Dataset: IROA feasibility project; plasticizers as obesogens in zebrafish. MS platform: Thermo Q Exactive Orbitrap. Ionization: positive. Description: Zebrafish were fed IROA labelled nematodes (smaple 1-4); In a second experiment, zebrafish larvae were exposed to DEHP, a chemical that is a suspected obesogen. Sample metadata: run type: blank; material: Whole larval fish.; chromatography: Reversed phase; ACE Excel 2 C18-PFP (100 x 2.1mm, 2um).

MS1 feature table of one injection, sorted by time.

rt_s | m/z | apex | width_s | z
250 | 99.044 | 8.7e4 | 6 | 1
251 | 173.078 | 2.6e5 | 5 | 1
251 | 90.976 | 1.5e5 | 1 | -
251 | 151.096 | 1.0e5 | 6 | 1
252 | 90.976 | 1.5e5 | 5 | -
253 | 88.076 | 9.1e4 | 65 | -
258 | 90.976 | 1.6e5 | 12 | -
265 | 97.008 | 4.4e4 | 183 | -
265 | 160.973 | 4.5e4 | 241 | -
266 | 200.972 | 7.0e4 | 230 | -
270 | 90.976 | 1.6e5 | 3 | -
271 | 139.087 | 4.1e4 | 6 | -
271 | 163.965 | 4.0e4 | 240 | -
275 | 187.986 | 1.0e5 | 307 | -
277 | 90.976 | 1.6e5 | 4 | -
277 | 226.974 | 3.7e4 | 243 | -
279 | 90.976 | 1.4e5 | 2 | -
281 | 106.992 | 5.9e4 | 212 | -
283 | 90.976 | 1.7e5 | 4 | -
284 | 157.973 | 9.5e4 | 306 | -
285 | 90.976 | 1.5e5 | 2 | -
288 | 116.966 | 1.5e5 | 227 | -
288 | 88.076 | 8.6e4 | 5 | -
290 | 148.976 | 3.0e5 | 235 | -
291 | 90.976 | 1.5e5 | 4 | -
291 | 138.986 | 9.3e4 | 305 | -
291 | 141.978 | 1.1e5 | 297 | -
292 | 226.951 | 8.4e4 | 290 | -
292 | 145.000 | 5.2e4 | 305 | -
293 | 105.003 | 5.7e4 | 185 | -
294 | 140.961 | 4.7e4 | 241 | -
298 | 90.976 | 1.5e5 | 5 | -
298 | 92.522 | 1.3e5 | 51 | -
298 | 100.112 | 9.6e4 | 7 | -
300 | 137.987 | 1.1e5 | 310 | -
301 | 88.076 | 8.8e4 | 11 | -
301 | 125.002 | 5.6e4 | 223 | -
302 | 126.998 | 5.1e4 | 208 | -
304 | 99.003 | 7.8e4 | 223 | -
304 | 143.054 | 3.9e4 | 186 | -
304 | 146.029 | 5.9e4 | 191 | -
304 | 147.989 | 4.2e4 | 270 | -
305 | 90.976 | 1.5e5 | 5 | -
307 | 88.076 | 9.1e4 | 21 | -
307 | 90.976 | 1.4e5 | 3 | -
308 | 88.525 | 1.1e5 | 323 | -
309 | 120.981 | 1.8e5 | 183 | -
309 | 142.962 | 5.7e4 | 306 | -
311 | 79.520 | 8.1e4 | 3 | -
313 | 90.976 | 1.6e5 | 4 | -
313 | 92.522 | 1.2e5 | 24 | -
314 | 161.969 | 9.7e4 | 243 | -
316 | 90.976 | 1.4e5 | 3 | -
317 | 134.986 | 3.6e4 | 198 | -
318 | 92.010 | 3.7e4 | 264 | -
318 | 166.986 | 7.6e4 | 177 | -
319 | 90.976 | 1.5e5 | 1 | -
324 | 90.976 | 1.6e5 | 7 | -
324 | 190.002 | 5.6e4 | 185 | -
329 | 90.976 | 1.6e5 | 3 | -
335 | 79.520 | 8.9e4 | 25 | -
336 | 82.537 | 8.7e4 | 7 | -
336 | 81.014 | 6.1e4 | 67 | -
337 | 184.986 | 2.4e5 | 334 | -
337 | 82.537 | 1.1e5 | 2 | -
338 | 174.052 | 4.3e4 | 7 | -
339 | 186.980 | 9.4e4 | 325 | -
341 | 90.976 | 1.6e5 | 46 | -
343 | 108.536 | 4.0e4 | 17 | -
343 | 150.014 | 1.5e5 | 359 | -
343 | 90.502 | 3.6e4 | 19 | -
344 | 79.520 | 9.6e4 | 28 | -
344 | 151.035 | 1.6e5 | 131 | -
344 | 176.013 | 4.1e4 | 222 | -
346 | 107.033 | 4.5e4 | 170 | -
349 | 83.037 | 3.9e4 | 7 | -
349 | 129.052 | 3.6e4 | 34 | -
350 | 158.003 | 1.8e5 | 385 | -
352 | 134.045 | 1.4e5 | 43 | -
353 | 211.002 | 6.4e4 | 42 | -
353 | 195.968 | 8.9e4 | 314 | -
356 | 228.133 | 7.2e4 | 4 | -
356 | 118.050 | 4.6e4 | 60 | -
357 | 83.037 | 5.1e4 | 5 | -
360 | 83.037 | 6.1e4 | 5 | -
360 | 122.547 | 1.0e5 | 1 | -
361 | 224.127 | 6.3e4 | 12 | 1
363 | 202.179 | 3.0e5 | 2 | 1
363 | 83.037 | 5.8e4 | 2 | -
365 | 75.055 | 4.9e4 | 74 | -
365 | 157.083 | 3.1e5 | 3 | 1
366 | 83.037 | 5.7e4 | 3 | -
367 | 171.099 | 5.3e4 | 3 | -
367 | 164.994 | 7.3e4 | 117 | -
369 | 90.550 | 5.6e4 | 9 | -
369 | 124.076 | 7.4e4 | 4 | -
370 | 79.520 | 9.3e4 | 9 | -
370 | 88.521 | 6.3e4 | 164 | -
370 | 77.999 | 5.9e4 | 17 | -
370 | 83.037 | 5.4e4 | 4 | -
370 | 122.547 | 5.4e4 | 2 | -
370 | 125.059 | 2.0e5 | 3 | 1
370 | 129.536 | 1.1e5 | 3 | -
370 | 143.070 | 7.5e4 | 3 | -
370 | 161.081 | 5.2e4 | 3 | -
371 | 183.062 | 1.7e5 | 3 | 1
371 | 131.974 | 6.6e4 | 82 | -
371 | 239.088 | 3.8e4 | 3 | -
371 | 92.522 | 2.7e5 | 43 | -
373 | 83.536 | 8.1e4 | 23 | -
373 | 195.110 | 1.0e5 | 3 | 1
373 | 85.076 | 7.8e4 | 16 | -
374 | 156.102 | 1.0e5 | 3 | 1
374 | 173.128 | 6.4e4 | 3 | -
374 | 143.118 | 5.7e4 | 3 | -
375 | 83.536 | 8.8e4 | 5 | -
375 | 90.503 | 6.4e4 | 20 | -
375 | 113.963 | 3.2e5 | 107 | -
376 | 87.092 | 5.5e4 | 61 | -
376 | 131.081 | 2.6e5 | 52 | -
376 | 102.055 | 8.0e4 | 62 | -
376 | 77.999 | 6.8e4 | 14 | -
376 | 90.502 | 5.5e4 | 2 | -
376 | 137.069 | 1.5e5 | 3 | -
376 | 256.057 | 7.9e4 | 3 | -
376 | 161.003 | 6.0e4 | 111 | -
377 | 120.081 | 3.2e5 | 2 | 1
377 | 155.079 | 2.4e5 | 3 | -
377 | 109.074 | 2.1e5 | 3 | -
377 | 194.088 | 1.9e5 | 3 | -
377 | 113.069 | 6.5e4 | 2 | -
377 | 87.004 | 4.9e4 | 71 | -
377 | 76.039 | 4.6e4 | 282 | -
377 | 133.097 | 3.7e4 | 45 | -
377 | 125.097 | 2.1e5 | 3 | -
377 | 138.091 | 9.0e4 | 2 | -
377 | 132.004 | 7.5e4 | 381 | -
377 | 170.100 | 5.9e4 | 2 | -
377 | 97.074 | 3.7e4 | 3 | -
377 | 90.976 | 1.3e5 | 7 | -
377 | 173.103 | 1.0e5 | 3 | -
377 | 129.066 | 8.4e4 | 58 | -
377 | 177.957 | 8.3e4 | 99 | -
377 | 162.002 | 5.6e4 | 102 | -
377 | 108.536 | 4.9e4 | 3 | -
377 | 101.527 | 1.8e5 | 276 | -
378 | 108.518 | 5.3e4 | 23 | -
378 | 79.520 | 7.8e4 | 67 | -
378 | 163.997 | 4.0e4 | 83 | -
379 | 191.139 | 6.3e4 | 2 | -
379 | 118.123 | 1.6e5 | 5 | 1
379 | 143.040 | 1.4e5 | 110 | 1
380 | 90.521 | 7.5e4 | 1 | -
380 | 173.078 | 4.1e4 | 17 | -
380 | 119.001 | 8.7e4 | 123 | -
382 | 83.536 | 8.7e4 | 5 | -
383 | 108.081 | 1.9e5 | 8 | 1
384 | 83.037 | 6.2e4 | 3 | -
385 | 90.521 | 7.2e4 | 5 | -
386 | 113.060 | 2.6e5 | 12 | -
386 | 135.041 | 5.5e4 | 12 | -
386 | 110.096 | 4.1e4 | 6 | -
387 | 83.536 | 9.0e4 | 5 | -
387 | 90.548 | 6.8e4 | 14 | -
387 | 77.999 | 6.7e4 | 6 | -
387 | 83.037 | 6.5e4 | 8 | -
387 | 70.514 | 3.6e4 | 7 | -
388 | 115.039 | 4.8e4 | 3 | -
388 | 116.546 | 3.8e4 | 5 | -
389 | 135.102 | 4.8e4 | 7 | -
389 | 152.128 | 3.7e4 | 4 | -
390 | 185.627 | 2.8e5 | 5 | 2
390 | 241.104 | 5.6e4 | 2 | -
390 | 370.245 | 6.1e4 | 5 | -
390 | 128.107 | 4.4e4 | 6 | -
391 | 212.111 | 2.5e5 | 3 | 1
391 | 190.993 | 7.0e4 | 114 | -
391 | 202.099 | 5.9e4 | 2 | -
391 | 258.143 | 4.2e4 | 3 | -
391 | 218.122 | 3.6e4 | 3 | -
392 | 152.107 | 3.8e4 | 2 | -
392 | 123.080 | 1.3e5 | 11 | -
393 | 150.091 | 8.6e4 | 3 | -
393 | 241.104 | 4.1e4 | 2 | -
394 | 140.107 | 1.1e5 | 10 | 1
394 | 77.999 | 6.8e4 | 2 | -
394 | 83.037 | 5.8e4 | 2 | -
395 | 124.037 | 5.2e4 | 74 | -
395 | 73.532 | 3.8e4 | 24 | -
396 | 158.117 | 4.3e4 | 2 | -
397 | 119.551 | 6.1e4 | 2 | -
397 | 110.044 | 5.3e4 | 2 | -
397 | 107.541 | 3.4e5 | 2 | -
397 | 128.054 | 3.3e5 | 3 | -
397 | 99.014 | 1.2e5 | 99 | -
397 | 201.043 | 9.8e4 | 2 | -
397 | 159.113 | 9.1e4 | 2 | -
397 | 83.037 | 7.0e4 | 16 | -
397 | 98.536 | 6.7e4 | 2 | -
397 | 118.030 | 5.8e4 | 2 | -
398 | 124.087 | 1.5e5 | 92 | 1
398 | 115.075 | 8.6e4 | 3 | -
398 | 197.078 | 4.7e4 | 2 | -
398 | 205.154 | 3.7e4 | 3 | -
399 | 166.122 | 7.5e4 | 10 | -
399 | 70.514 | 4.0e4 | 7 | -
399 | 240.180 | 1.9e5 | 2 | 1
399 | 210.112 | 1.4e5 | 14 | -
399 | 212.149 | 9.5e4 | 2 | -
400 | 134.045 | 2.7e5 | 3 | 1
400 | 216.099 | 3.7e4 | 12 | -
400 | 77.999 | 7.0e4 | 8 | -
400 | 231.125 | 7.4e4 | 2 | -
401 | 144.065 | 4.2e4 | 2 | -
402 | 100.076 | 4.2e4 | 36 | -
403 | 244.129 | 2.1e5 | 2 | -
403 | 150.091 | 1.7e5 | 3 | -
403 | 236.110 | 8.7e4 | 2 | 1
403 | 77.999 | 6.0e4 | 2 | -
403 | 111.092 | 3.7e4 | 56 | -
404 | 247.167 | 1.2e5 | 22 | -
404 | 85.076 | 1.1e5 | 56 | -
405 | 171.065 | 5.1e4 | 3 | -
405 | 189.076 | 4.7e4 | 2 | -
405 | 70.514 | 4.0e4 | 3 | -
405 | 234.123 | 9.9e4 | 5 | 1
406 | 77.999 | 6.1e4 | 1 | -
406 | 128.118 | 4.7e4 | 57 | -
406 | 90.507 | 3.8e4 | 2 | -
406 | 236.110 | 1.6e5 | 2 | 1
407 | 152.107 | 1.2e5 | 2 | 1
408 | 186.149 | 6.3e4 | 3 | -
408 | 159.065 | 7.5e4 | 3 | -
409 | 248.124 | 2.2e5 | 2 | -
409 | 240.105 | 1.2e5 | 2 | 1
409 | 84.064 | 7.8e4 | 1 | -
409 | 108.536 | 7.5e4 | 1 | -
409 | 99.504 | 3.7e4 | 7 | -
409 | 90.550 | 6.3e4 | 4 | -
410 | 180.159 | 8.0e4 | 2 | -
410 | 152.128 | 6.6e4 | 2 | -
410 | 117.091 | 4.4e4 | 2 | -
410 | 201.073 | 4.1e4 | 2 | -
410 | 171.062 | 4.7e4 | 2 | -
411 | 165.112 | 9.2e4 | 2 | -
411 | 187.094 | 5.8e4 | 2 | -
411 | 97.514 | 1.3e5 | 98 | -
411 | 123.093 | 3.8e4 | 3 | -
411 | 170.117 | 8.4e4 | 2 | -
412 | 89.507 | 1.7e5 | 40 | -
412 | 152.107 | 4.8e4 | 3 | -
412 | 211.094 | 9.3e4 | 3 | 1
412 | 142.123 | 4.7e4 | 3 | -
413 | 70.514 | 4.1e4 | 9 | -
413 | 266.121 | 2.3e5 | 3 | 1
413 | 273.135 | 5.1e4 | 3 | -
413 | 180.102 | 5.7e4 | 2 | -
413 | 231.125 | 7.8e4 | 2 | -
413 | 83.037 | 7.1e4 | 7 | -
414 | 125.031 | 6.2e4 | 2 | -
414 | 129.055 | 1.9e5 | 2 | 1
414 | 122.528 | 5.0e4 | 2 | -
416 | 83.536 | 8.8e4 | 4 | -
416 | 77.999 | 6.7e4 | 40 | -
416 | 219.711 | 5.7e4 | 11 | 2
417 | 183.099 | 1.0e5 | 3 | -
417 | 143.106 | 6.2e4 | 3 | -
418 | 176.972 | 1.5e5 | 349 | -
418 | 90.507 | 4.4e4 | 3 | -
418 | 156.042 | 2.9e5 | 346 | -
418 | 166.086 | 5.3e4 | 2 | -
419 | 90.505 | 8.0e4 | 6 | -
419 | 83.536 | 8.1e4 | 2 | -
420 | 100.510 | 1.5e5 | 96 | -
420 | 90.550 | 7.2e4 | 10 | -
420 | 130.065 | 7.2e4 | 7 | -
420 | 224.127 | 7.6e4 | 2 | 1
420 | 173.129 | 6.8e4 | 2 | -
420 | 181.072 | 5.9e4 | 2 | -
422 | 168.065 | 8.4e4 | 2 | -
422 | 183.062 | 8.1e4 | 2 | -
422 | 70.514 | 4.3e4 | 4 | -
422 | 111.044 | 1.7e5 | 2 | 1
422 | 122.528 | 1.4e5 | 2 | -
422 | 169.047 | 4.5e4 | 2 | -
423 | 129.055 | 1.5e5 | 2 | -
423 | 134.036 | 1.2e5 | 2 | -
423 | 101.060 | 8.7e4 | 3 | -
423 | 83.037 | 7.1e4 | 3 | -
423 | 147.065 | 5.9e4 | 2 | -
423 | 134.044 | 2.3e5 | 2 | 1
423 | 178.123 | 2.7e5 | 9 | -
424 | 256.129 | 4.4e4 | 4 | -
424 | 261.131 | 3.2e5 | 2 | 1
424 | 256.175 | 2.3e5 | 2 | 1
424 | 284.206 | 7.7e4 | 2 | 1
424 | 152.947 | 5.9e4 | 119 | -
424 | 168.102 | 5.6e4 | 2 | -
424 | 274.140 | 4.6e4 | 3 | -
425 | 126.554 | 4.2e4 | 2 | -
425 | 83.536 | 8.6e4 | 6 | -
425 | 114.531 | 8.4e4 | 3 | -
425 | 135.044 | 5.0e4 | 3 | -
425 | 159.149 | 3.8e4 | 3 | -
426 | 126.039 | 1.4e5 | 2 | -
426 | 123.536 | 8.5e4 | 2 | -
426 | 153.052 | 4.2e4 | 2 | -
426 | 208.133 | 1.0e5 | 5 | 1
426 | 166.122 | 4.8e4 | 2 | -
427 | 241.104 | 3.8e4 | 2 | -
427 | 74.060 | 1.3e5 | 48 | -
427 | 70.514 | 4.4e4 | 3 | -
428 | 185.128 | 6.3e4 | 2 | -
429 | 290.134 | 2.3e5 | 2 | -
429 | 282.115 | 1.0e5 | 2 | 1
429 | 180.138 | 9.7e4 | 2 | -
430 | 150.091 | 1.3e5 | 4 | 1
430 | 241.104 | 3.9e4 | 2 | -
430 | 90.505 | 7.5e4 | 5 | -
430 | 90.550 | 6.5e4 | 2 | -
431 | 184.096 | 2.6e5 | 2 | 1
431 | 156.966 | 6.6e4 | 152 | -
431 | 161.047 | 5.2e4 | 2 | -
432 | 83.536 | 7.7e4 | 2 | -
432 | 275.109 | 4.7e4 | 3 | -
432 | 90.507 | 4.7e4 | 4 | -
432 | 266.121 | 5.2e4 | 4 | 1
432 | 274.140 | 1.0e5 | 4 | -
432 | 212.206 | 7.3e4 | 14 | -
433 | 166.086 | 8.5e4 | 3 | -
433 | 129.055 | 6.2e4 | 4 | -
433 | 83.536 | 8.5e4 | 1 | -
433 | 97.029 | 6.1e4 | 2 | -
433 | 256.129 | 4.2e4 | 3 | -
433 | 138.091 | 6.6e4 | 2 | -
433 | 141.806 | 6.5e4 | 11 | 3
433 | 83.037 | 5.9e4 | 2 | -
434 | 70.514 | 4.6e4 | 7 | -
434 | 90.503 | 8.3e4 | 11 | -
434 | 208.094 | 5.7e4 | 2 | -
434 | 203.092 | 5.2e4 | 2 | -
434 | 186.112 | 4.9e4 | 3 | -
434 | 186.956 | 1.2e5 | 229 | -
435 | 128.546 | 3.7e4 | 2 | -
435 | 258.143 | 7.1e4 | 2 | -
435 | 250.127 | 3.6e4 | 3 | -
435 | 138.128 | 1.6e5 | 4 | 1
437 | 188.127 | 5.7e4 | 2 | -
437 | 102.091 | 1.2e5 | 3 | -
437 | 90.521 | 9.6e4 | 10 | -
437 | 353.219 | 4.9e4 | 4 | 1
437 | 177.113 | 9.2e4 | 5 | 2
438 | 178.123 | 9.9e4 | 3 | 1
438 | 171.065 | 3.9e4 | 5 | -
438 | 255.943 | 3.7e4 | 80 | -
439 | 96.526 | 5.4e4 | 82 | -
439 | 189.076 | 4.5e4 | 2 | -
439 | 70.514 | 5.0e4 | 7 | -
439 | 206.102 | 4.3e4 | 2 | -
439 | 90.548 | 8.9e4 | 8 | -
439 | 102.060 | 4.5e4 | 19 | -
439 | 92.023 | 3.7e4 | 5 | -
439 | 83.037 | 7.4e4 | 1 | -
439 | 111.522 | 4.9e4 | 35 | -
440 | 83.536 | 1.0e5 | 8 | -
440 | 305.156 | 1.8e5 | 2 | 1
440 | 283.174 | 1.8e5 | 2 | 1
440 | 91.524 | 1.1e5 | 87 | -
440 | 161.064 | 5.0e4 | 2 | -
440 | 328.232 | 3.7e4 | 2 | -
440 | 209.078 | 5.6e4 | 2 | -
441 | 136.112 | 3.0e5 | 3 | 1
441 | 223.093 | 2.5e5 | 2 | 1
441 | 183.101 | 8.9e4 | 2 | 1
441 | 201.112 | 4.9e4 | 2 | -
441 | 239.067 | 4.2e4 | 2 | -
441 | 168.065 | 4.2e4 | 2 | -
441 | 320.144 | 1.1e5 | 2 | -
441 | 262.139 | 6.5e4 | 2 | -
441 | 246.169 | 4.9e4 | 2 | -
441 | 312.127 | 5.8e4 | 2 | 1
441 | 250.144 | 4.5e4 | 2 | -
442 | 99.513 | 3.4e5 | 239 | -
442 | 146.980 | 1.9e5 | 20 | 1
442 | 154.990 | 9.0e4 | 88 | -
442 | 225.109 | 9.3e4 | 18 | -
442 | 70.514 | 4.6e4 | 2 | -
443 | 142.159 | 4.2e4 | 2 | -
443 | 139.123 | 7.6e4 | 3 | -
443 | 199.128 | 4.2e4 | 6 | 2
444 | 90.506 | 5.5e4 | 4 | -
444 | 83.536 | 8.7e4 | 4 | -
444 | 155.090 | 4.9e4 | 2 | -
444 | 152.107 | 4.2e4 | 2 | -
445 | 222.148 | 1.3e5 | 2 | 1
445 | 302.194 | 1.0e5 | 2 | 1
445 | 198.120 | 6.4e4 | 11 | -
445 | 90.521 | 1.0e5 | 3 | -
445 | 127.075 | 4.0e4 | 3 | -
445 | 73.532 | 5.4e4 | 48 | -
